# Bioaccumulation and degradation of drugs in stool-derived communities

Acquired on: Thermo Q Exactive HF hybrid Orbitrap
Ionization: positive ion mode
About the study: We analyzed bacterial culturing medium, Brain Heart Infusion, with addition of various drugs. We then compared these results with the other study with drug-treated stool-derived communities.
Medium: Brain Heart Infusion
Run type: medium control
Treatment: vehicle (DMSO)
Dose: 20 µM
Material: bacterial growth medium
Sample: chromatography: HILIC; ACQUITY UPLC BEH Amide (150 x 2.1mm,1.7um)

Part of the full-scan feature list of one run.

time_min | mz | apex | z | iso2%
0.52 | 74.0605 | 4.2e5 | - | -
0.52 | 313.1759 | 4.1e5 | - | -
0.52 | 207.1241 | 4.1e5 | - | -
0.52 | 444.2161 | 3.8e5 | - | -
0.52 | 373.9623 | 3.7e5 | - | -
0.52 | 113.0712 | 3.5e5 | - | -
0.53 | 155.0816 | 2.1e6 | - | -
0.53 | 285.1442 | 2.0e6 | - | -
0.53 | 398.2287 | 1.0e6 | - | -
0.53 | 343.2230 | 8.1e5 | - | -
0.53 | 287.1604 | 7.1e5 | - | -
0.53 | 265.1548 | 6.8e5 | - | -
0.53 | 200.0919 | 5.7e5 | - | -
0.53 | 475.2591 | 5.5e5 | - | -
0.53 | 289.1579 | 4.1e5 | - | -
0.53 | 252.1345 | 3.7e5 | - | -
0.53 | 112.0759 | 1.9e6 | - | -
0.53 | 188.1282 | 1.8e6 | - | -
0.53 | 230.1389 | 1.6e6 | - | -
0.53 | 212.0918 | 1.5e6 | - | -
0.53 | 98.0604 | 1.3e6 | - | -
0.53 | 171.1129 | 1.2e6 | - | -
0.53 | 342.2389 | 1.2e6 | - | -
0.53 | 310.0487 | 1.0e6 | - | -
0.53 | 312.0642 | 1.0e6 | - | -
0.53 | 300.1345 | 8.2e5 | - | -
0.53 | 279.1703 | 7.9e5 | - | -
0.53 | 212.1282 | 6.4e5 | - | -
0.53 | 116.0820 | 5.5e5 | - | -
0.53 | 229.1549 | 5.1e5 | - | -
0.53 | 92.0373 | 3.6e5 | - | -
0.53 | 99.5126 | 3.6e5 | - | -
0.53 | 127.0504 | 3.5e5 | - | -
0.53 | 360.1807 | 3.5e5 | - | -
0.54 | 384.2130 | 4.7e6 | 1 | -
0.54 | 169.0972 | 3.0e6 | - | -
0.54 | 169.0608 | 2.0e6 | - | -
0.54 | 152.0343 | 1.8e6 | - | -
0.54 | 227.0114 | 1.5e6 | - | -
0.54 | 452.1829 | 1.4e6 | - | -
0.54 | 223.1077 | 5.3e5 | - | -
0.55 | 167.0816 | 2.0e6 | - | -
0.55 | 301.2122 | 1.7e6 | - | -
0.55 | 243.1705 | 1.2e6 | - | -
0.55 | 241.0270 | 1.0e6 | - | -
0.55 | 192.1019 | 9.9e5 | - | -
0.55 | 126.0915 | 9.2e5 | - | -
0.55 | 398.2650 | 9.2e5 | - | -
0.55 | 198.1126 | 8.9e5 | - | -
0.55 | 406.1950 | 8.7e5 | - | -
0.55 | 190.1187 | 7.3e5 | - | -
0.55 | 267.1341 | 6.7e5 | - | -
0.55 | 280.1270 | 5.6e5 | - | -
0.55 | 277.1549 | 5.0e5 | - | -
0.55 | 321.1811 | 4.8e5 | - | -
0.55 | 70.0657 | 4.3e5 | - | -
0.55 | 141.1023 | 4.3e5 | - | -
0.55 | 224.0918 | 3.7e5 | - | -
0.55 | 333.1924 | 3.5e5 | - | -
0.55 | 174.1125 | 3.4e5 | - | -
0.55 | 221.1479 | 3.4e5 | - | -
0.55 | 128.5139 | 4.3e6 | - | -
0.55 | 196.9566 | 3.5e6 | - | -
0.55 | 217.9773 | 2.9e6 | - | -
0.55 | 319.1864 | 2.8e6 | - | -
0.55 | 175.9827 | 2.4e6 | - | -
0.55 | 273.1809 | 2.1e6 | - | -
0.55 | 453.3074 | 1.7e6 | 1 | -
0.55 | 194.1289 | 1.2e6 | - | -
0.55 | 195.1228 | 1.2e6 | - | -
0.55 | 182.0814 | 9.5e5 | - | -
0.55 | 300.2017 | 7.8e5 | - | -
0.55 | 211.1078 | 7.3e5 | - | -
0.55 | 344.2279 | 6.7e5 | - | -
0.55 | 259.1654 | 6.3e5 | - | -
0.55 | 224.1396 | 4.7e5 | - | -
0.55 | 213.1234 | 3.9e5 | - | -
0.56 | 126.4942 | 4.8e6 | - | -
0.56 | 147.0074 | 3.8e6 | - | -
0.56 | 134.9563 | 1.7e6 | - | -
0.56 | 184.0968 | 9.1e5 | - | -
0.56 | 239.1490 | 6.2e5 | - | -
0.57 | 365.9027 | 3.3e6 | - | -
0.57 | 97.0400 | 2.9e6 | - | -
0.57 | 158.0634 | 2.6e6 | - | -
0.57 | 255.9630 | 2.6e6 | - | -
0.57 | 324.8764 | 2.0e6 | - | -
0.57 | 223.9683 | 1.7e6 | - | -
0.57 | 164.0741 | 9.7e5 | - | -
0.57 | 178.0897 | 4.4e6 | - | -
0.57 | 278.0145 | 9.5e5 | - | -
0.58 | 254.9647 | 4.5e6 | - | -
0.58 | 221.9732 | 3.4e6 | - | -
0.58 | 402.8901 | 3.4e6 | - | -
0.58 | 165.5012 | 3.2e6 | - | -
0.58 | 65.9940 | 2.7e6 | - | -
0.58 | 143.9901 | 1.7e6 | - | -
0.58 | 135.0555 | 1.3e6 | - | -
0.59 | 145.9857 | 3.3e6 | - | -
0.60 | 260.9557 | 1.6e6 | - | -
0.60 | 156.4851 | 1.1e6 | - | -
0.60 | 62.9905 | 3.0e6 | - | -
0.60 | 161.0268 | 2.2e6 | - | -
0.60 | 83.0166 | 2.1e6 | - | -
0.61 | 246.9313 | 2.1e6 | - | -
0.62 | 62.0190 | 4.4e6 | - | -
0.62 | 81.0040 | 2.7e6 | - | -
0.63 | 115.0504 | 2.8e6 | - | -
0.63 | 453.3073 | 2.8e6 | - | -
0.63 | 256.9677 | 1.9e6 | - | -
0.64 | 146.0602 | 2.7e6 | - | -
0.64 | 274.1835 | 1.8e6 | - | -
0.64 | 168.1020 | 1.4e6 | - | -
0.64 | 223.9684 | 1.4e6 | - | -
0.65 | 160.0969 | 3.0e6 | - | -
0.65 | 162.0775 | 2.9e6 | - | -
0.65 | 181.0971 | 1.9e6 | - | -
0.65 | 96.0481 | 1.4e6 | - | -
0.66 | 339.1374 | 3.3e6 | - | -
0.66 | 225.1235 | 1.8e6 | - | -
0.66 | 186.0762 | 1.7e6 | - | -
0.66 | 174.1126 | 9.7e5 | - | -
0.67 | 305.1707 | 3.9e6 | - | -
0.67 | 204.1231 | 2.2e6 | - | -
0.67 | 126.4943 | 2.1e6 | - | -
0.67 | 336.1666 | 1.2e6 | - | -
0.67 | 176.9507 | 8.8e5 | - | -
0.67 | 259.1653 | 2.2e6 | - | -
0.67 | 197.1285 | 1.9e6 | - | -
0.67 | 104.0709 | 1.4e6 | - | -
0.68 | 138.0914 | 3.4e6 | - | -
0.68 | 147.0074 | 1.8e6 | - | -
0.68 | 108.0447 | 1.8e6 | - | -
0.68 | 365.9027 | 1.5e6 | - | -
0.68 | 212.0917 | 7.7e5 | - | -
0.68 | 170.1006 | 6.9e5 | - | -
0.69 | 301.1183 | 1.2e6 | - | -
0.69 | 150.0584 | 5.5e5 | - | -
0.69 | 196.9567 | 3.3e6 | - | -
0.69 | 421.2443 | 1.2e6 | - | -
0.69 | 204.0867 | 1.0e6 | - | -
0.69 | 233.0956 | 9.8e5 | - | -
0.69 | 228.1425 | 6.5e5 | - | -
0.70 | 236.9627 | 4.3e6 | - | -
0.70 | 117.0059 | 3.0e6 | - | -
0.70 | 149.0711 | 3.0e6 | - | -
0.70 | 207.1857 | 2.1e6 | - | -
0.70 | 221.9680 | 1.4e6 | - | -
0.70 | 188.0918 | 1.4e6 | - | -
0.70 | 275.1601 | 9.1e5 | - | -
0.70 | 241.0818 | 8.8e5 | - | -
0.70 | 384.3470 | 7.0e5 | - | -
0.71 | 229.1547 | 1.9e6 | - | -
0.71 | 114.0916 | 1.5e6 | - | -
0.71 | 250.1550 | 9.0e5 | - | -
0.71 | 292.0299 | 8.5e5 | - | -
0.71 | 180.9419 | 6.1e5 | - | -
0.71 | 141.9834 | 5.8e5 | - | -
0.71 | 202.1075 | 4.1e5 | - | -
0.71 | 128.0708 | 2.3e6 | - | -
0.71 | 128.5139 | 1.9e6 | - | -
0.71 | 111.0205 | 8.2e5 | - | -
0.71 | 237.1235 | 6.9e5 | - | -
0.71 | 108.0007 | 5.0e5 | - | -
0.71 | 103.9561 | 4.7e5 | - | -
0.71 | 142.0863 | 4.5e5 | - | -
0.71 | 340.2231 | 3.4e5 | - | -
0.72 | 168.0631 | 3.6e6 | - | -
0.72 | 199.9754 | 1.4e6 | - | -
0.72 | 220.9761 | 1.4e6 | - | -
0.72 | 263.9987 | 1.2e6 | - | -
0.72 | 177.1023 | 5.7e5 | - | -
0.72 | 296.0329 | 4.9e5 | - | -
0.72 | 537.5352 | 4.6e5 | - | -
0.72 | 151.0866 | 4.1e5 | - | -
0.73 | 173.1286 | 4.1e6 | - | -
0.73 | 241.1699 | 1.8e6 | - | -
0.73 | 201.1235 | 1.8e6 | - | -
0.73 | 213.1023 | 1.4e6 | - | -
0.73 | 309.1556 | 1.4e6 | - | -
0.73 | 511.2553 | 1.2e6 | - | -
0.73 | 208.0969 | 1.1e6 | - | -
0.73 | 236.0952 | 1.0e6 | - | -
0.73 | 223.9884 | 7.8e5 | - | -
0.73 | 163.0867 | 7.6e5 | - | -
0.73 | 239.1391 | 7.4e5 | - | -
0.73 | 70.0656 | 7.2e5 | - | -
0.73 | 301.0482 | 7.0e5 | - | -
0.73 | 296.0694 | 6.3e5 | - | -
0.73 | 280.1810 | 5.8e5 | - | -
0.73 | 368.9023 | 5.5e5 | - | -
0.73 | 122.0966 | 4.8e6 | 1 | -
0.73 | 90.0554 | 2.9e6 | - | -
0.73 | 159.1129 | 1.3e6 | - | -
0.73 | 331.9151 | 8.5e5 | - | -
0.73 | 296.1354 | 8.0e5 | - | -
0.73 | 301.1759 | 6.1e5 | - | -
0.73 | 112.0183 | 5.6e5 | - | -
0.74 | 174.0762 | 2.3e6 | - | -
0.74 | 139.9880 | 1.4e6 | - | -
0.74 | 198.1126 | 1.1e6 | - | -
0.74 | 196.0582 | 1.0e6 | - | -
0.74 | 342.0750 | 9.5e5 | - | -
0.74 | 110.5221 | 6.5e5 | - | -
0.74 | 282.1448 | 5.4e5 | - | -
0.74 | 232.1191 | 4.0e5 | - | -
0.74 | 480.1592 | 3.8e5 | - | -
0.75 | 156.0656 | 3.9e6 | 1 | -
0.75 | 132.0657 | 7.0e5 | - | -
0.75 | 288.1344 | 8.4e5 | - | -
0.75 | 247.1080 | 6.6e5 | - | -
0.75 | 140.9958 | 5.9e5 | - | -
0.75 | 196.0969 | 4.0e5 | - | -
0.75 | 112.0760 | 3.9e5 | - | -
0.76 | 98.5124 | 3.1e6 | - | -
0.76 | 473.1164 | 3.6e5 | - | -
0.77 | 291.1551 | 1.5e6 | - | -
0.77 | 158.0813 | 2.0e6 | - | -
0.77 | 184.0969 | 6.6e5 | - | -
0.77 | 345.0791 | 4.5e5 | - | -
0.77 | 226.0121 | 4.1e5 | - | -
0.77 | 227.9954 | 3.8e5 | - | -
0.78 | 205.1701 | 4.8e6 | 1 | -
0.78 | 227.1543 | 3.7e6 | 1 | -
0.78 | 176.0919 | 2.5e6 | - | -
0.78 | 159.9693 | 2.2e6 | - | -
0.78 | 113.9639 | 2.1e6 | - | -
0.78 | 266.1654 | 1.4e6 | - | -
0.78 | 97.9691 | 1.2e6 | - | -
0.78 | 255.1340 | 1.1e6 | - | -
0.78 | 261.1447 | 1.1e6 | - | -
0.78 | 235.1079 | 8.8e5 | - | -
0.78 | 252.1231 | 7.7e5 | - | -
0.78 | 181.9883 | 7.7e5 | - | -
0.78 | 335.0326 | 7.3e5 | - | -
0.78 | 291.1344 | 7.1e5 | - | -
0.78 | 359.2657 | 6.9e5 | - | -
0.78 | 425.9716 | 6.3e5 | - | -
0.78 | 455.2867 | 6.0e5 | - | -
0.78 | 171.1129 | 4.9e5 | - | -
0.78 | 246.1337 | 4.7e5 | - | -
0.78 | 143.9592 | 4.2e5 | - | -
0.78 | 339.1552 | 3.5e5 | - | -
0.79 | 184.9856 | 3.9e6 | - | -
0.79 | 257.1497 | 2.5e6 | 1 | -
0.79 | 130.0864 | 2.2e6 | - | -
0.79 | 328.9155 | 1.6e6 | - | -
0.79 | 186.9810 | 1.6e6 | - | -
0.79 | 180.1020 | 1.5e6 | - | -
0.79 | 441.2711 | 1.4e6 | 1 | -
0.79 | 336.1896 | 1.2e6 | 1 | -
0.79 | 317.0303 | 1.1e6 | - | -
0.79 | 280.0432 | 9.5e5 | - | -
0.79 | 238.1074 | 9.2e5 | - | -
0.79 | 358.0568 | 8.7e5 | - | -
0.79 | 194.1038 | 8.4e5 | - | -
0.79 | 287.8888 | 7.8e5 | - | -
0.79 | 130.1592 | 6.9e5 | - | -
0.79 | 269.1133 | 6.6e5 | - | -
0.79 | 327.1552 | 6.4e5 | - | -
0.79 | 168.0657 | 5.3e5 | - | -
0.79 | 211.1443 | 4.9e5 | - | -
0.79 | 178.0863 | 4.4e5 | - | -
0.79 | 305.8995 | 3.9e5 | - | -
0.79 | 252.1344 | 3.8e5 | - | -
0.79 | 111.0556 | 3.7e5 | - | -
0.79 | 319.1402 | 3.7e5 | - | -
0.79 | 425.2757 | 3.6e5 | - | -
0.79 | 110.0651 | 2.4e6 | 1 | -
0.79 | 197.0922 | 2.0e6 | - | -
0.79 | 168.1132 | 1.6e6 | - | -
0.79 | 437.1167 | 1.3e6 | 1 | -
0.79 | 321.0696 | 1.3e6 | - | -
0.79 | 271.1653 | 1.2e6 | - | -
0.79 | 200.9958 | 1.2e6 | - | -
0.79 | 210.1126 | 9.1e5 | - | -
0.79 | 234.1337 | 8.9e5 | - | -
0.79 | 224.0118 | 7.5e5 | - | -
0.79 | 279.1334 | 6.3e5 | - | -
0.79 | 88.0761 | 5.0e5 | - | -
0.79 | 123.0967 | 4.3e5 | - | -
0.79 | 287.1603 | 4.1e5 | - | -
0.79 | 236.0530 | 3.9e5 | - | -
0.80 | 211.1266 | 1.1e6 | - | -
0.80 | 493.2659 | 9.6e5 | 1 | -
0.80 | 327.1341 | 4.2e5 | - | -
0.81 | 138.9954 | 2.7e6 | - | -
0.81 | 423.1030 | 1.1e6 | - | -
0.81 | 396.2131 | 5.6e5 | - | -
0.81 | 303.1552 | 3.6e5 | - | -
0.81 | 183.9891 | 1.2e6 | - | -
0.81 | 129.0660 | 9.9e5 | - | -
0.81 | 464.1280 | 4.6e5 | - | -
0.81 | 536.1058 | 4.5e5 | - | -
0.81 | 200.0854 | 4.2e5 | - | -
0.82 | 245.1497 | 2.0e6 | 1 | -
0.82 | 267.1322 | 8.0e5 | - | -
0.82 | 95.0608 | 5.6e5 | - | -
0.82 | 366.2003 | 5.3e5 | - | -
0.82 | 387.0877 | 3.8e5 | - | -
0.83 | 277.1396 | 1.4e6 | - | -
0.83 | 192.0691 | 1.2e6 | - | -
0.83 | 152.0707 | 1.1e6 | - | -
0.83 | 113.0348 | 1.1e6 | - | -
0.83 | 340.0591 | 1.0e6 | - | -
0.83 | 480.1549 | 9.8e5 | - | -
0.83 | 328.1769 | 7.4e5 | - | -
0.83 | 255.1705 | 7.4e5 | - | -
0.83 | 192.0767 | 6.1e5 | - | -
0.83 | 294.0538 | 5.4e5 | - | -
0.83 | 268.1293 | 4.8e5 | - | -
0.83 | 520.2403 | 3.6e5 | - | -
0.83 | 152.1434 | 3.6e5 | - | -
0.83 | 266.1502 | 3.4e5 | - | -
0.83 | 187.1078 | 7.3e5 | - | -
0.83 | 252.0844 | 4.2e5 | - | -
0.84 | 285.0170 | 1.9e6 | 1 | -
0.84 | 299.0326 | 1.8e6 | - | -
0.84 | 115.0868 | 1.7e6 | - | -
0.84 | 466.1408 | 1.0e6 | - | -
0.84 | 280.0376 | 7.6e5 | - | -
0.84 | 143.0815 | 7.4e5 | - | -
0.84 | 153.1023 | 5.4e5 | - | -
0.84 | 179.0792 | 4.5e5 | - | -
0.85 | 344.2182 | 3.0e6 | 1 | -
0.85 | 197.1109 | 2.6e6 | - | -
0.85 | 180.9899 | 1.7e6 | - | -
0.85 | 326.0434 | 1.1e6 | - | -
0.85 | 239.1027 | 4.9e5 | - | -
0.85 | 288.1920 | 4.1e5 | - | -
0.85 | 481.1572 | 3.4e5 | - | -
0.86 | 266.0903 | 1.1e6 | - | -
0.86 | 477.2437 | 1.0e6 | 1 | -
0.86 | 283.1090 | 8.0e5 | - | -
0.86 | 223.1806 | 6.4e5 | - | -
0.86 | 139.0867 | 4.8e5 | - | -
0.86 | 252.1497 | 1.6e6 | 1 | 51
0.86 | 116.1436 | 1.6e6 | - | -
0.86 | 172.0969 | 1.5e6 | - | -
0.86 | 268.1658 | 1.5e6 | - | -
0.86 | 328.0592 | 1.4e6 | - | -
0.86 | 398.0219 | 1.2e6 | - | -
0.86 | 509.1812 | 1.0e6 | 1 | -
0.86 | 141.1023 | 1.0e6 | - | -
0.86 | 74.5233 | 1.0e6 | - | -
0.86 | 337.1396 | 7.6e5 | - | -
0.86 | 284.1008 | 6.9e5 | - | -
0.86 | 74.5247 | 6.9e5 | - | -
0.86 | 305.1132 | 4.8e5 | - | -
0.86 | 241.1184 | 4.5e5 | - | -
0.86 | 219.1745 | 3.8e5 | - | -
0.86 | 368.2183 | 3.6e5 | - | -
0.87 | 136.0619 | 4.3e6 | - | -
0.87 | 99.0557 | 3.3e6 | - | -
0.87 | 245.0956 | 1.1e6 | - | -
0.87 | 524.1808 | 1.0e6 | - | -
0.87 | 105.0702 | 8.9e5 | - | -
0.87 | 481.1388 | 8.1e5 | - | -
0.87 | 209.1286 | 7.6e5 | - | -
0.87 | 127.0504 | 6.2e5 | - | -
0.87 | 751.3068 | 3.5e5 | - | -
0.88 | 170.0814 | 1.7e6 | - | -
0.88 | 455.2618 | 9.9e5 | 1 | -
0.88 | 323.0803 | 1.8e6 | 1 | -
0.88 | 257.1650 | 1.5e6 | 1 | -
0.88 | 233.1034 | 8.2e5 | - | -
0.88 | 113.1076 | 6.3e5 | - | -
0.88 | 369.0859 | 5.6e5 | - | -
0.88 | 375.0674 | 4.3e5 | - | -
0.88 | 324.0935 | 3.8e5 | - | -
0.88 | 81.0452 | 3.6e5 | - | -
0.88 | 594.1430 | 3.5e5 | - | -
0.89 | 110.0203 | 4.0e6 | - | -
0.89 | 114.0552 | 3.6e6 | 1 | -
0.90 | 470.2616 | 1.7e6 | 1 | -
0.90 | 539.2398 | 8.5e5 | 1 | -
0.90 | 469.2776 | 4.8e5 | - | -
0.90 | 323.1272 | 3.8e5 | - | -
0.90 | 179.0452 | 3.6e5 | - | -
0.90 | 261.1271 | 4.5e6 | 1 | -
0.90 | 243.1487 | 4.4e6 | - | -
0.90 | 177.1387 | 9.6e5 | - | -
0.90 | 491.2593 | 7.3e5 | - | -
0.90 | 154.1591 | 6.0e5 | - | -
0.90 | 539.1800 | 5.7e5 | - | -
0.90 | 467.2869 | 4.5e5 | - | -
0.90 | 305.1611 | 3.5e5 | - | -
0.91 | 183.0952 | 3.3e6 | - | -
0.91 | 238.1188 | 8.6e5 | - | -
0.92 | 338.0800 | 2.8e6 | 1 | -
0.92 | 131.0817 | 2.0e6 | - | -
0.92 | 379.1066 | 7.9e5 | - | -
0.92 | 274.1187 | 6.5e5 | - | -
0.92 | 538.1963 | 5.9e5 | - | -
0.92 | 337.0958 | 4.2e5 | - | -
0.92 | 204.0868 | 3.6e6 | 1 | -
0.92 | 215.0699 | 7.9e5 | - | -
0.92 | 245.0921 | 7.3e5 | - | -
0.92 | 342.0751 | 6.3e5 | - | -
0.92 | 487.2586 | 4.6e5 | - | -
